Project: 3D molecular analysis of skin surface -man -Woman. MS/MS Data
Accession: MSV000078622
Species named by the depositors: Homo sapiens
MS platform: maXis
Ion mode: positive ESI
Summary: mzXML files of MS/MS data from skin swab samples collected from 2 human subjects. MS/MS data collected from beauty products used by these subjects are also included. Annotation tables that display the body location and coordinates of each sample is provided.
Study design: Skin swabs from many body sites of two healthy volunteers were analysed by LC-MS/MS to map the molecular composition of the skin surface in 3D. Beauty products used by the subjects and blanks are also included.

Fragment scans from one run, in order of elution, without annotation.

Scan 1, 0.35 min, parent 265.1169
peak_mz: [263.202,238.035,223.028,198.088,183.023,175.980,173.010,150.058,142.982,136.058,132.103,115.048,113.964,107.087]
intensity: [4443,3193,3750,3125,3889,3472,3611,3818,3403,3403,10000,3057,3264,3682]

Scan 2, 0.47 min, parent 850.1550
peak_mz: [850.160,834.099,764.369,693.993,673.964,620.782,618.390,579.995,431.945,192.083,166.085,163.060,155.088,116.073]
intensity: [8127,6878,6667,10000,7921,7503,8333,7709,7503,8333,7921,8751,7085,7921]

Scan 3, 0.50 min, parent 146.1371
peak_mz: [138.126,131.130,129.116,124.113,123.965,122.034,118.950,104.080]
intensity: [4407,2795,10000,4661,3220,3474,3899,3220]

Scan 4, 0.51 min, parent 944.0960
peak_mz: [922.621,888.789,832.295,803.407,703.349,595.999,481.727,460.950,428.128,416.857,364.957,320.886,273.090,234.997]
intensity: [7828,7395,7395,7172,7611,9350,8694,7611,7828,9134,9350,9567,7395,10000]

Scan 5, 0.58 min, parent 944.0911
peak_mz: [944.088,897.021,853.893,848.889,844.703,843.361,796.998,783.507,778.369,771.059,661.907,518.989,500.855,453.684]
intensity: [3817,7816,5635,7090,6727,10000,3999,5272,4909,7090,5635,7272,8179,6001]

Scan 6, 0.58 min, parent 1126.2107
peak_mz: [922.035,921.993,908.841,614.499,603.896,306.220,212.988,209.118,207.057,206.099,189.078,188.069,132.085,118.994]
intensity: [3862,10000,3069,3367,3169,3862,3267,3862,4158,3762,3367,8120,4653,4456]

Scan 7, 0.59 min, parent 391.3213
peak_mz: [370.211,369.258,365.027,345.241,290.175,286.803,280.030,278.231,277.200,255.261,239.069,223.038,167.033,149.024]
intensity: [3999,4421,4211,4106,3579,4106,3789,3264,6104,3579,4316,5366,8735,10000]

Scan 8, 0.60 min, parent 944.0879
peak_mz: [944.075,830.376,823.122,791.945,746.918,743.979,726.354,701.068,696.844,678.866,647.626,534.934,434.029,427.434]
intensity: [10000,7098,5808,5967,5322,6130,5000,5163,5486,7257,8551,9514,4678,8710]

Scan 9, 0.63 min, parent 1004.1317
peak_mz: [944.997,943.991,913.815,897.015,847.371,765.863,724.082,658.507,633.771,609.896,598.821,406.772,341.168,157.085]
intensity: [2136,10000,1409,1727,2228,2046,2000,1818,1637,1864,2273,1545,1818,2363]

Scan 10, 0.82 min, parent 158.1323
peak_mz: [156.073,155.101,148.034,141.959,140.962,139.983,125.019,123.151,120.042,116.975,116.928,113.976,111.951,110.073]
intensity: [3297,4147,7126,10000,3297,3829,4679,3084,5423,5000,3511,4679,3084,4042]

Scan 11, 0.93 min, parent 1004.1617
peak_mz: [973.138,945.006,943.998,943.572,943.230,904.304,868.976,809.165,662.228,656.358,586.936,434.422,205.094,183.103]
intensity: [2715,4856,10000,4072,3286,2571,2500,3787,2428,2571,2428,3215,3071,2428]

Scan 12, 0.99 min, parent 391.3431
peak_mz: [356.011,352.185,329.165,311.169,292.985,276.881,246.009,225.117,224.908,211.064,167.038,152.063,149.023,139.172]
intensity: [3408,3408,3777,2742,3259,2888,2666,2520,4148,2593,3999,3037,10000,2742]

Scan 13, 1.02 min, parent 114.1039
peak_mz: [110.979,96.961,92.083,89.125]
intensity: [7420,5642,4678,10000]

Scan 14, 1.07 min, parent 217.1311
peak_mz: [215.031,208.945,197.160,189.004,174.998,167.012,157.084,155.969,148.012,135.081,131.000,128.970,128.954,110.094]
intensity: [9357,10000,8875,7097,6616,6616,5968,9037,9199,6292,7097,6778,7259,5162]

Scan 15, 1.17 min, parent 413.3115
peak_mz: [393.201,390.157,385.287,374.164,352.289,342.248,331.171,326.945,238.920,229.111,228.828,214.139,208.077,206.013]
intensity: [5090,6184,3456,7274,6546,5457,4729,6546,8730,6727,8183,10000,8002,4729]

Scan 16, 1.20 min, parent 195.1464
peak_mz: [192.983,173.896,153.038,151.041,136.074]
intensity: [4443,1666,4888,4221,10000]

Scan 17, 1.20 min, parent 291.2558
peak_mz: [289.209,273.214,252.900,248.054,231.835,209.944,176.971,175.975,161.135,160.133,144.102,142.134,141.111,114.094]
intensity: [1884,5508,2222,2656,2125,1545,1353,2367,1594,10000,2125,1256,1836,1208]

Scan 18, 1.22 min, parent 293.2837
peak_mz: [284.106,277.116,273.225,225.875,209.051,161.138,160.134,158.088,154.089,142.121,140.109,136.107,94.068,87.035]
intensity: [2241,1940,2673,1725,1725,1897,10000,2241,1897,1897,3795,2327,2026,1897]

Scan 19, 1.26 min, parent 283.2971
peak_mz: [281.215,269.253,266.151,265.181,225.233,219.023,192.897,179.042,169.936,157.122,147.976,139.111,131.007,109.146]
intensity: [4302,5698,10000,4651,4419,4651,6626,5933,3953,3372,3604,6978,5581,5117]

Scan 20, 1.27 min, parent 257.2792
peak_mz: [239.237,238.195,236.938,231.953,219.209,199.095,191.978,184.925,179.058,174.006,146.995,140.936,139.149,115.040]
intensity: [5804,6613,6451,6289,5485,6128,4838,10000,7902,7260,5485,8387,7417,8549]

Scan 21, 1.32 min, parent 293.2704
peak_mz: [282.973,273.222,268.089,229.108,226.863,217.190,191.031,161.138,160.136,159.126,140.115,133.102,116.111,110.012]
intensity: [1990,2245,1633,2041,2041,2092,1582,2602,10000,1888,3010,2245,3163,1378]

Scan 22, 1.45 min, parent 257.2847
peak_mz: [255.224,255.154,225.145,221.115,201.940,187.978,165.900,149.093,144.044,136.990,131.002,113.970,97.067,87.027]
intensity: [10000,5627,7035,5940,7661,4532,6094,5472,5159,10000,8283,7661,6094,938]

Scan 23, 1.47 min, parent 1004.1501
peak_mz: [946.986,945.993,945.934,944.993,943.995,911.926,890.791,851.929,828.272,763.777,744.076,714.891,326.238,185.970]
intensity: [1018,2109,1091,2400,10000,1018,1237,1273,2000,1455,1746,1164,1490,1527]

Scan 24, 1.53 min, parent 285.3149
peak_mz: [283.190,265.247,244.994,227.072,225.085,221.014,211.942,199.892,191.189,187.171,185.152,139.160,131.006,79.969]
intensity: [6570,6141,6427,6141,7568,5998,6713,5139,6713,7138,5568,10000,5000,6141]

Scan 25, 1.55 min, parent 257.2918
peak_mz: [239.147,195.911,164.991,152.872]
intensity: [5998,8726,10000,6545]

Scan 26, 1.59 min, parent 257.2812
peak_mz: [255.237,239.150,237.028,215.001,201.188,193.909,182.909,181.083,160.138,159.140,159.122,119.049,115.075,112.930]
intensity: [6999,5998,7500,5501,10000,5832,7165,6167,8498,7165,7331,8999,8328,6499]

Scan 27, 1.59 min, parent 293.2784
peak_mz: [274.217,273.213,267.967,207.067,169.051,163.031,161.149,160.136,158.115,139.042,138.965,133.039,132.917,123.044]
intensity: [5760,4781,5653,4891,5760,4781,5325,10000,5653,8912,5867,5979,5435,5435]

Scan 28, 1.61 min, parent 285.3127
peak_mz: [268.032,267.117,240.969,194.000,191.115,188.986,178.961,178.924,175.149,171.974,153.133,142.128,141.126,133.090]
intensity: [5057,4508,6044,10000,4508,6376,4398,4508,6265,4836,4836,6814,6265,6597]

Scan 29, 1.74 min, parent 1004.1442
peak_mz: [966.272,945.971,945.039,944.981,943.993,910.843,843.775,780.890,768.920,678.026,501.915,436.994,239.220,233.108]
intensity: [1193,1649,2491,3193,10000,1544,1299,1228,2527,2106,1193,1614,1825,1368]

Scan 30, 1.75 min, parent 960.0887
peak_mz: [868.459,861.571,835.041,785.907,773.677,769.734,754.384,738.349,722.956,677.947,654.890,543.258,466.405,388.208]
intensity: [5254,6779,5761,5931,5254,10000,7623,7797,6101,8304,6268,5590,8645,6268]
